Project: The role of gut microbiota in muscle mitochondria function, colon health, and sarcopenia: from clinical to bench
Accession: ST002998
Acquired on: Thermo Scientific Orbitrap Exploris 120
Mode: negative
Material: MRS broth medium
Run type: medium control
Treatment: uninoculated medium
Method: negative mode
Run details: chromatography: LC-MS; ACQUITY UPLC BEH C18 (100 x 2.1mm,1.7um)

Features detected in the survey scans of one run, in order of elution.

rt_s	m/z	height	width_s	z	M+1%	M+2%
122	94.0	5.2e4	7	-	-	-
122	82.0	4.5e4	3	-	-	-
122	390.2	5.4e5	4	1	27	-
122	417.2	5.1e5	4	1	19	-
122	709.4	9.8e4	3	-	-	-
122	205.1	9.1e4	6	-	-	-
122	512.2	8.8e4	5	-	-	-
122	485.2	5.9e4	5	-	-	-
122	737.4	4.8e4	3	-	-	-
122	104.0	4.3e4	3	-	-	-
123	379.1	9.4e5	4	-	-	-
123	213.1	8.1e5	5	-	-	-
123	165.1	1.8e5	5	-	-	-
123	360.1	5.9e4	5	-	-	-
124	173.1	6.8e5	5	-	-	-
124	329.1	6.4e5	6	-	-	-
124	143.0	6.0e5	3	-	-	-
124	196.1	6.0e5	5	-	-	-
124	100.0	4.6e5	4	-	-	-
124	399.3	2.7e5	5	1	22	-
124	159.0	2.6e5	5	-	-	-
124	123.1	2.1e5	4	-	-	-
124	499.2	1.3e5	3	-	-	-
124	1103.6	7.3e4	9	1	79	-
124	72.0	5.4e4	5	-	-	-
124	185.0	6.1e5	4	-	-	-
124	245.1	5.5e5	3	-	-	-
124	271.1	3.9e5	3	-	-	-
124	190.0	1.9e5	4	-	-	-
124	338.1	1.2e5	3	-	-	-
124	1059.6	7.2e4	9	-	-	-
125	264.1	4.2e5	3	-	-	-
125	258.1	2.6e5	5	-	-	-
125	166.1	2.5e5	4	-	-	-
125	351.1	2.3e5	3	-	-	-
125	368.2	1.3e5	4	-	-	-
125	397.2	1.0e5	6	-	-	-
125	371.1	9.6e4	4	-	-	-
125	404.2	9.0e4	3	-	-	-
125	517.2	7.9e4	7	-	-	-
125	380.2	4.7e4	6	-	-	-
126	160.0	1.1e6	3	-	-	-
126	325.0	1.1e6	3	-	-	-
126	340.2	7.5e5	3	1	23	14
126	108.0	4.7e5	5	-	-	-
126	318.1	3.8e5	3	-	-	-
126	312.1	1.4e5	3	-	-	-
126	510.3	9.8e4	3	-	-	-
126	538.3	7.6e4	9	-	-	-
126	500.2	6.6e4	4	-	-	-
126	423.2	6.2e4	3	-	-	-
126	403.2	6.0e4	3	-	-	-
126	485.2	6.0e4	5	-	-	-
126	324.1	5.7e4	9	-	-	-
126	456.2	5.4e4	5	-	-	-
126	273.1	8.4e5	5	-	-	-
126	263.1	7.4e5	4	-	-	-
126	246.1	5.3e5	4	-	-	-
126	445.2	5.2e5	4	1	22	-
126	443.3	2.0e5	6	1	26	-
126	348.2	1.6e5	3	-	-	-
126	496.3	1.5e5	5	1	29	-
126	234.1	1.4e5	5	-	-	-
126	602.3	7.4e4	5	-	-	-
126	474.2	4.6e4	7	-	-	-
126	542.3	4.3e4	4	-	-	-
127	344.2	1.4e6	8	1	17	-
127	249.1	9.3e5	3	1	12	-
127	441.1	6.9e5	3	-	-	-
127	253.1	6.7e5	3	-	-	-
127	235.1	6.3e5	3	-	-	-
127	381.1	5.1e5	3	-	-	-
127	419.1	3.1e5	3	1	20	-
127	310.0	2.6e5	3	-	-	-
127	417.2	2.4e5	3	-	-	-
127	270.1	1.9e5	4	-	-	-
127	366.2	1.8e5	3	-	-	-
127	452.2	1.7e5	4	-	-	-
127	412.1	1.7e5	3	-	-	-
127	527.2	1.3e5	4	-	-	-
127	1147.6	9.8e4	11	1	66	-
127	457.1	8.9e4	3	-	-	-
127	467.1	8.7e4	5	-	-	-
127	401.2	8.6e4	5	-	-	-
127	486.2	8.6e4	3	-	-	-
127	388.1	8.2e4	7	-	-	-
127	615.1	5.3e4	5	-	-	-
128	259.1	1.7e6	6	1	12	-
128	300.2	9.7e5	4	-	-	-
128	557.1	6.3e5	3	-	-	-
128	349.1	4.2e5	3	-	-	-
128	561.2	3.6e5	3	1	28	-
128	334.2	3.3e5	3	1	20	-
128	803.2	2.2e5	3	1	35	-
128	282.1	1.3e5	3	-	-	-
128	568.3	1.2e5	3	-	-	-
128	330.1	1.1e5	7	-	-	-
128	612.3	9.6e4	3	-	-	-
128	352.1	9.4e4	4	-	-	-
128	297.2	8.3e4	6	-	-	-
